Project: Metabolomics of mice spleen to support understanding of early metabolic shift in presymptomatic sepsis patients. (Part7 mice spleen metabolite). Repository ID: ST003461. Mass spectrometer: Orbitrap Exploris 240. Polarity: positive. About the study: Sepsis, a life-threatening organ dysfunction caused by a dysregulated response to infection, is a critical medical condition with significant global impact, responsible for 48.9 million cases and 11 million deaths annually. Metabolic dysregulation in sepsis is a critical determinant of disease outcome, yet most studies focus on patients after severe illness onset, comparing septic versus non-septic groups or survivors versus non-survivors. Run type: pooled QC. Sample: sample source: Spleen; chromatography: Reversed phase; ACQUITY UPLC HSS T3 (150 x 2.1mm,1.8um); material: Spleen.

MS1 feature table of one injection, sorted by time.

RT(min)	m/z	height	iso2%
5.38	90.055	3.2e5	-
5.38	162.076	2.9e5	-
5.39	442.277	9.6e5	-
5.39	565.761	8.1e5	-
5.39	584.801	5.7e5	-
5.39	734.030	4.4e5	-
5.39	733.829	4.2e5	-
5.39	276.180	3.9e5	-
5.39	271.182	3.4e5	-
5.39	491.609	3.3e5	-
5.39	338.202	2.9e5	-
5.40	366.214	9.4e5	-
5.40	517.262	7.9e5	-
5.40	524.767	7.1e5	-
5.40	459.256	4.3e5	-
5.40	348.177	3.5e5	-
5.40	402.271	2.9e5	-
5.41	411.224	2.2e6	-
5.41	359.265	1.5e6	-
5.41	490.786	1.2e6	-
5.41	455.262	6.9e5	-
5.41	683.875	5.5e5	-
5.41	375.235	5.5e5	-
5.41	359.241	4.2e5	-
5.41	456.252	3.8e5	-
5.41	388.220	2.8e5	-
5.42	485.359	1.2e6	-
5.42	336.711	4.7e5	-
5.42	407.229	3.3e5	-
5.43	282.142	1.6e6	-
5.43	278.117	1.5e6	-
5.43	136.062	1.3e6	-
5.43	706.623	7.4e5	-
5.43	706.823	6.1e5	-
5.43	706.423	5.8e5	-
5.43	161.092	4.6e5	-
5.43	343.198	4.2e5	-
5.43	326.146	3.3e5	-
5.43	548.316	3.2e5	-
5.44	345.250	1.2e6	-
5.44	546.987	1.1e6	-
5.44	820.232	8.0e5	-
5.44	225.087	7.8e5	-
5.44	819.980	7.6e5	-
5.44	656.387	7.3e5	-
5.44	583.284	6.7e5	-
5.44	393.250	6.0e5	-
5.44	337.080	5.6e5	-
5.44	235.111	4.5e5	-
5.44	656.587	4.4e5	-
5.44	292.145	4.3e5	-
5.44	144.066	4.0e5	-
5.44	732.227	4.0e5	-
5.44	656.187	4.0e5	-
5.44	388.255	3.5e5	-
5.44	656.788	3.2e5	-
5.44	732.027	3.2e5	-
5.44	706.222	2.8e5	-
5.46	241.118	1.2e6	-
5.46	391.201	1.1e6	-
5.46	495.286	8.9e5	-
5.46	298.115	8.1e5	-
5.46	349.659	7.7e5	-
5.46	274.091	7.5e5	-
5.46	467.259	4.8e5	-
5.46	727.833	4.4e5	-
5.46	259.129	3.8e5	-
5.46	330.526	3.2e5	-
5.46	88.112	2.9e5	-
5.46	488.734	2.9e5	-
5.47	338.171	2.2e6	-
5.47	465.293	2.1e6	-
5.47	360.701	1.3e6	-
5.47	318.202	5.8e5	-
5.47	253.106	5.5e5	-
5.47	728.034	3.1e5	-
5.47	728.234	3.0e5	-
5.47	148.060	2.9e5	-
5.48	361.199	2.4e6	-
5.48	493.644	1.6e6	-
5.48	288.203	1.1e6	-
5.48	512.651	5.7e5	-
5.48	620.010	4.7e5	-
5.48	553.814	4.6e5	-
5.48	359.228	4.4e5	-
5.48	739.961	4.4e5	-
5.48	303.095	3.8e5	-
5.48	716.623	3.2e5	-
5.48	726.832	2.8e5	-
5.49	340.198	9.5e5	-
5.49	401.287	6.4e5	-
5.49	557.353	3.0e5	-
5.49	716.423	2.9e5	-
5.49	444.318	2.9e5	-
5.50	472.949	1.0e6	-
5.50	342.159	8.1e5	-
5.50	252.159	6.3e5	-
5.50	355.198	3.4e5	-
5.50	593.354	2.8e5	-
5.51	320.175	2.1e6	-
5.51	389.690	1.3e6	-
5.51	199.144	1.3e6	-
5.51	310.174	1.2e6	-
5.51	373.706	1.1e6	-
5.51	310.140	1.0e6	-
5.51	775.068	9.4e5	-
5.51	418.266	9.4e5	-
5.51	708.920	9.1e5	-
5.51	581.803	7.7e5	-
5.51	581.553	6.5e5	-
5.51	746.403	5.3e5	-
5.51	748.242	4.9e5	-
5.51	567.678	4.8e5	-
5.51	497.525	3.9e5	-
5.51	332.122	3.3e5	-
5.51	663.032	3.2e5	-
5.51	497.275	3.2e5	-
5.52	219.134	2.5e6	-
5.52	387.271	9.2e5	-
5.52	563.005	7.7e5	-
5.52	402.271	6.9e5	-
5.52	748.041	5.7e5	-
5.52	303.166	5.6e5	-
5.52	640.378	5.5e5	-
5.52	354.115	5.3e5	-
5.52	325.148	5.2e5	-
5.52	690.883	4.8e5	-
5.52	434.280	4.7e5	-
5.52	644.303	4.2e5	-
5.52	497.794	3.9e5	-
5.52	530.954	3.8e5	-
5.52	778.372	3.6e5	-
5.52	322.653	3.3e5	-
5.52	290.171	3.0e5	-
5.53	485.188	2.1e6	-
5.53	81.033	1.5e6	-
5.53	117.055	1.2e6	-
5.53	157.110	1.2e6	-
5.53	643.275	9.9e5	-
5.53	196.118	9.4e5	-
5.53	281.053	8.9e5	-
5.53	712.236	8.3e5	-
5.53	99.044	7.5e5	-
5.53	296.194	6.0e5	-
5.53	470.146	5.7e5	-
5.53	156.104	5.5e5	-
5.53	137.087	4.8e5	-
5.53	126.118	4.5e5	-
5.53	935.050	3.8e5	-
5.53	343.022	3.4e5	-
5.53	69.034	3.2e5	-
5.53	401.185	3.2e5	-
5.53	934.799	3.1e5	-
5.53	788.208	2.8e5	-
5.54	104.053	2.8e6	-
5.54	232.154	2.7e6	-
5.54	359.240	7.8e5	-
5.54	689.347	5.3e5	-
5.54	286.176	3.9e5	-
5.54	298.137	3.8e5	-
5.54	556.346	3.7e5	-
5.54	614.064	2.9e5	-
5.55	251.106	1.7e6	-
5.55	255.132	1.3e6	-
5.55	509.315	7.7e5	-
5.55	282.143	6.5e5	-
5.55	276.155	4.9e5	-
5.56	134.081	1.9e6	-
5.56	565.675	1.5e6	-
5.56	227.139	1.3e6	-
5.56	418.266	1.2e6	-
5.56	171.113	1.2e6	-
5.56	474.304	9.6e5	-
5.56	157.097	5.9e5	-
5.56	389.251	5.8e5	-
5.56	403.230	4.9e5	-
5.56	268.127	4.7e5	-
5.56	676.387	4.3e5	-
5.56	848.009	3.7e5	-
5.56	209.102	3.7e5	-
5.56	512.775	3.3e5	-
5.58	149.060	2.4e6	-
5.58	697.326	2.0e6	-
5.58	406.680	1.8e6	-
5.58	131.049	1.6e6	-
5.58	566.654	1.5e6	-
5.58	550.163	1.5e6	-
5.58	266.011	1.3e6	-
5.58	699.361	1.2e6	-
5.58	421.256	1.0e6	-
5.58	385.085	9.8e5	-
5.58	373.208	9.7e5	-
5.58	103.054	8.2e5	-
5.58	634.335	7.3e5	-
5.58	714.236	5.0e5	-
5.58	317.182	4.9e5	-
5.58	357.250	3.6e5	-
5.58	107.049	2.9e5	-
5.59	350.184	2.1e6	-
5.59	436.255	2.0e6	-
5.59	349.167	1.7e6	-
5.59	390.214	1.6e6	-
5.59	373.256	1.4e6	-
5.59	247.111	1.2e6	-
5.59	246.145	1.0e6	-
5.59	485.308	6.5e5	-
5.59	819.245	4.5e5	-
5.59	819.446	4.3e5	-
5.59	819.647	3.4e5	-
5.59	304.187	3.2e5	-
5.59	972.559	3.1e5	-
5.60	545.809	2.3e6	-
5.60	424.230	1.3e6	-
5.60	150.058	1.3e6	-
5.60	271.109	1.2e6	-
5.60	646.373	1.0e6	-
5.60	778.449	9.2e5	-
5.60	780.042	8.6e5	-
5.60	778.249	8.1e5	-
5.60	452.740	7.8e5	-
5.60	778.650	6.9e5	-
5.60	646.206	6.7e5	-
5.60	786.630	6.5e5	-
5.60	786.429	6.5e5	-
5.60	86.184	6.4e5	-
5.60	364.209	6.1e5	-
5.60	974.551	5.8e5	-
5.60	779.842	5.7e5	-
5.60	304.150	5.6e5	-
5.60	780.244	5.5e5	-
5.60	393.250	4.7e5	-
5.60	786.832	4.6e5	-
5.60	86.206	4.4e5	-
5.60	974.802	4.2e5	-
5.60	361.209	4.2e5	-
5.60	778.049	3.8e5	-
5.60	779.642	3.7e5	-
5.60	778.851	3.6e5	-
5.60	639.382	3.5e5	-
5.60	780.444	3.5e5	-
5.60	819.044	3.2e5	-
5.60	582.267	3.2e5	-
5.60	972.809	3.1e5	-
5.61	509.306	2.1e6	-
5.61	393.733	1.4e6	-
5.61	646.540	1.3e6	-
5.61	646.874	7.0e5	-
5.61	473.308	6.4e5	-
5.61	602.387	6.0e5	-
5.61	417.246	4.6e5	-
5.61	468.257	4.1e5	-
5.61	542.330	3.7e5	-
5.61	320.195	3.7e5	-
5.62	213.160	1.4e6	-
5.62	310.174	9.1e5	-
5.62	282.142	5.8e5	-
5.62	804.055	4.3e5	-
5.62	630.009	3.8e5	-
5.62	749.183	3.5e5	-
5.62	749.434	3.3e5	-
5.62	418.230	3.0e5	-
5.63	801.251	2.5e6	-
5.63	801.051	2.2e6	-
5.63	801.452	2.0e6	-
5.63	283.129	1.8e6	-
5.63	485.359	1.6e6	-
5.63	801.653	1.3e6	-
5.63	671.135	1.1e6	-
5.63	800.851	8.5e5	-
5.63	318.166	7.5e5	-
5.63	667.710	5.5e5	-
5.63	667.877	5.4e5	-
5.63	406.201	4.9e5	-
5.63	242.150	4.9e5	-
5.63	522.295	4.9e5	-
5.63	685.391	4.5e5	-
5.63	803.854	3.7e5	-
5.63	804.255	3.5e5	-
5.63	86.096	3.0e5	-
5.64	496.256	2.4e6	-
5.64	786.048	2.2e6	-
5.64	785.246	1.9e6	-
5.64	384.685	1.0e6	-
5.64	290.171	9.1e5	-
5.64	688.894	8.9e5	-
5.64	442.199	7.3e5	-
5.64	670.885	7.0e5	-
5.64	654.874	7.0e5	-
5.64	316.212	7.0e5	-
5.64	157.134	6.3e5	-
5.64	654.706	6.2e5	-
5.64	788.450	5.6e5	-
5.64	688.644	5.1e5	-
5.64	225.121	5.0e5	-
5.64	685.641	4.8e5	-
5.64	321.099	4.7e5	-
5.64	796.230	4.3e5	-
5.64	796.431	4.1e5	-
5.64	788.250	3.9e5	-
5.64	312.153	3.5e5	-
5.64	789.842	3.2e5	-
5.64	685.141	3.0e5	-
5.64	796.630	2.9e5	-
5.64	790.043	2.8e5	-
5.65	275.100	2.9e6	-
5.65	320.182	2.1e6	-
5.65	136.076	1.7e6	-
5.65	399.266	1.3e6	-
5.65	342.164	1.1e6	-
5.65	347.177	6.2e5	-
5.65	236.092	5.7e5	-
5.65	291.074	4.5e5	-
5.65	340.198	4.1e5	-
5.65	284.160	3.6e5	-
5.65	850.748	3.6e5	-
5.65	850.498	3.2e5	-
5.65	655.209	3.1e5	-
5.66	692.044	2.3e6	-
5.66	331.234	1.5e6	-
5.66	542.837	8.3e5	-
5.66	519.284	4.0e5	-
5.66	415.279	3.9e5	-
5.66	608.314	3.4e5	-
5.67	286.176	1.7e6	-
5.67	89.060	9.2e5	-
5.67	319.140	9.1e5	-
5.67	324.192	8.1e5	-
5.67	306.179	7.5e5	-
5.67	379.209	4.5e5	-
5.67	345.212	4.4e5	-
5.67	611.351	4.3e5	-
5.67	547.309	3.9e5	-
5.67	398.142	3.8e5	-
5.69	359.240	2.2e6	-
5.69	536.804	1.8e6	-
5.69	401.287	1.7e6	-
5.69	947.047	1.6e6	-
5.69	496.628	1.1e6	-
5.69	201.123	1.0e6	-
5.69	632.035	9.9e5	-
5.69	133.086	9.3e5	-
5.69	217.105	7.1e5	-
5.69	357.213	6.8e5	-
5.69	382.245	6.4e5	-
5.69	317.210	5.6e5	-
5.69	744.439	5.2e5	-
5.69	769.025	5.1e5	-
5.69	768.822	4.8e5	-
5.69	475.312	4.5e5	-
5.69	631.700	4.4e5	-
5.69	449.790	4.3e5	-
5.69	358.205	4.3e5	-
5.69	761.043	4.3e5	-
5.69	274.176	4.0e5	-
5.69	762.837	3.6e5	-
5.69	319.059	3.5e5	-
5.69	769.224	3.4e5	-
5.69	177.112	3.4e5	-
5.69	479.500	3.2e5	-
5.69	301.116	3.2e5	-
5.69	599.374	3.0e5	-
5.69	294.145	3.0e5	-
5.69	354.166	2.8e5	-
5.70	292.133	2.2e6	-
5.70	948.050	1.6e6	-
5.70	132.102	1.2e6	-
5.70	173.128	1.1e6	-
5.70	401.240	8.6e5	-
5.70	346.137	8.1e5	-
5.70	631.868	6.3e5	-
5.70	418.907	5.6e5	-
5.70	444.294	5.3e5	-
5.70	189.123	4.8e5	-
5.70	627.857	4.7e5	-
5.70	632.369	4.7e5	-
5.70	269.653	4.3e5	-
5.70	331.198	4.3e5	-
5.70	760.843	4.2e5	-
5.70	762.637	4.2e5	-
5.70	296.653	4.1e5	-
5.70	608.971	3.7e5	-
5.70	762.435	3.6e5	-
5.70	84.250	3.5e5	-
5.70	84.227	3.4e5	-
5.70	663.897	3.2e5	-
5.70	769.424	3.2e5	-
5.70	761.243	3.2e5	-
5.71	345.250	5.4e5	-
5.71	351.166	4.5e5	-
5.71	437.252	3.2e5	-
5.72	778.854	7.5e5	-
5.72	478.807	5.8e5	-
5.72	515.282	3.6e5	-
5.72	648.877	3.5e5	-
5.72	610.283	3.0e5	-
5.72	305.171	2.8e5	-
5.73	768.240	2.7e6	-
5.73	768.040	2.6e6	-
5.73	233.149	2.1e6	-
5.73	778.450	1.9e6	-
